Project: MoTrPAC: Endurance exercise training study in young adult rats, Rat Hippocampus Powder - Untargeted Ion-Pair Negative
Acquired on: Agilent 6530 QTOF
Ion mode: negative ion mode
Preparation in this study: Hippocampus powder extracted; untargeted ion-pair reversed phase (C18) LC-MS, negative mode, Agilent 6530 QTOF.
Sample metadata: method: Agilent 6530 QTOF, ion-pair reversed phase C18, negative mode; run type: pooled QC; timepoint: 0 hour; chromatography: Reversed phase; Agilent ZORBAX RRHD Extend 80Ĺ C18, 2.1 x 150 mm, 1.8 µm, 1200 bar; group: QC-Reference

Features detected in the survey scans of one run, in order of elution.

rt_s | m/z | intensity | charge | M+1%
1019 | 953.133 | 1.2e3 | - | -
1019 | 639.047 | 1.2e3 | - | -
1019 | 821.634 | 1.2e3 | - | -
1019 | 986.928 | 1.1e3 | - | -
1020 | 801.609 | 1.8e3 | 1 | 71
1020 | 1176.459 | 1.8e3 | - | -
1020 | 1114.479 | 1.4e3 | - | -
1020 | 940.591 | 1.3e3 | - | -
1020 | 561.487 | 1.1e3 | - | -
1021 | 611.336 | 4.8e3 | - | -
1021 | 977.870 | 4.2e3 | 1 | 66
1021 | 620.261 | 2.9e3 | - | -
1021 | 387.064 | 2.9e3 | - | -
1021 | 696.322 | 2.8e3 | 1 | 44
1021 | 759.548 | 2.4e3 | 1 | 56
1021 | 824.689 | 2.2e3 | - | -
1021 | 351.287 | 2.1e3 | - | -
1021 | 1138.934 | 2.0e3 | 1 | 76
1021 | 981.118 | 1.9e3 | - | -
1021 | 1176.572 | 1.9e3 | - | -
1021 | 693.348 | 1.9e3 | 1 | 38
1021 | 705.247 | 1.6e3 | - | -
1021 | 537.479 | 1.5e3 | - | -
1021 | 704.645 | 1.5e3 | - | -
1021 | 1038.121 | 1.4e3 | - | -
1021 | 623.633 | 1.3e3 | - | -
1021 | 980.848 | 1.3e3 | - | -
1021 | 623.235 | 1.3e3 | 3 | 111
1021 | 1003.626 | 1.2e3 | - | -
1021 | 636.072 | 1.2e3 | - | -
1021 | 511.068 | 1.2e3 | - | -
1021 | 352.283 | 1.2e3 | - | -
1023 | 1029.975 | 4.9e3 | 1 | 75
1023 | 731.606 | 4.2e3 | 1 | 49
1023 | 614.623 | 3.1e3 | - | -
1023 | 255.258 | 3.1e3 | - | -
1023 | 699.297 | 2.7e3 | - | -
1023 | 841.566 | 2.5e3 | - | -
1023 | 1141.912 | 2.5e3 | 1 | 54
1023 | 838.583 | 2.4e3 | - | -
1023 | 1084.952 | 2.3e3 | 1 | 35
1023 | 838.634 | 2.3e3 | - | -
1023 | 915.672 | 2.3e3 | - | -
1023 | 738.582 | 2.2e3 | - | -
1023 | 575.431 | 2.2e3 | - | -
1023 | 817.658 | 2.0e3 | - | -
1023 | 985.928 | 1.9e3 | - | -
1023 | 702.272 | 1.8e3 | - | -
1023 | 1011.957 | 1.8e3 | - | -
1023 | 955.879 | 1.5e3 | 1 | 73
1023 | 339.233 | 1.5e3 | - | -
1023 | 802.692 | 1.4e3 | - | -
1023 | 475.025 | 1.3e3 | - | -
1023 | 923.573 | 1.3e3 | - | -
1023 | 305.052 | 1.2e3 | - | -
1023 | 572.369 | 1.1e3 | - | -
1023 | 888.664 | 1.1e3 | - | -
1023 | 926.549 | 1.1e3 | - | -
1024 | 761.656 | 4.6e3 | - | -
1024 | 734.582 | 4.2e3 | - | -
1024 | 868.652 | 3.2e3 | 1 | 76
1024 | 946.632 | 3.1e3 | - | -
1024 | 840.657 | 2.3e3 | 1 | 56
1024 | 651.657 | 2.1e3 | - | -
1024 | 281.276 | 2.0e3 | - | -
1024 | 864.669 | 2.0e3 | - | -
1024 | 554.060 | 1.8e3 | - | -
1024 | 801.690 | 1.4e3 | - | -
1024 | 561.541 | 1.4e3 | - | -
1024 | 618.293 | 1.3e3 | - | -
1024 | 999.649 | 1.2e3 | - | -
1024 | 821.646 | 1.2e3 | - | -
1024 | 703.664 | 1.1e3 | - | -
1024 | 970.634 | 1.1e3 | - | -
1025 | 701.589 | 1.9e3 | - | -
1027 | 698.542 | 3.2e3 | 1 | 36
1027 | 921.529 | 3.0e3 | - | -
1027 | 595.560 | 2.6e3 | - | -
1027 | 701.518 | 2.1e3 | 1 | 48
1027 | 564.348 | 2.0e3 | - | -
1027 | 918.552 | 2.0e3 | - | -
1027 | 1006.506 | 2.0e3 | - | -
1027 | 643.242 | 1.9e3 | - | -
1027 | 605.406 | 1.7e3 | - | -
1027 | 779.542 | 1.4e3 | - | -
1027 | 819.490 | 1.3e3 | - | -
1027 | 564.215 | 1.3e3 | - | -
1027 | 1011.853 | 1.1e3 | - | -
1027 | 1002.532 | 1.0e3 | - | -
1028 | 1106.836 | 3.9e3 | 1 | 71
1028 | 561.239 | 2.7e3 | - | -
1028 | 726.527 | 2.6e3 | 1 | 58
1028 | 782.545 | 2.5e3 | - | -
1028 | 491.191 | 1.7e3 | - | -
1028 | 637.292 | 1.4e3 | - | -
1028 | 947.802 | 1.2e3 | - | -
1028 | 898.599 | 1.2e3 | - | -
1029 | 558.265 | 4.2e3 | 1 | 25
1029 | 555.290 | 3.5e3 | 1 | 37
1029 | 1108.852 | 3.2e3 | 1 | 52
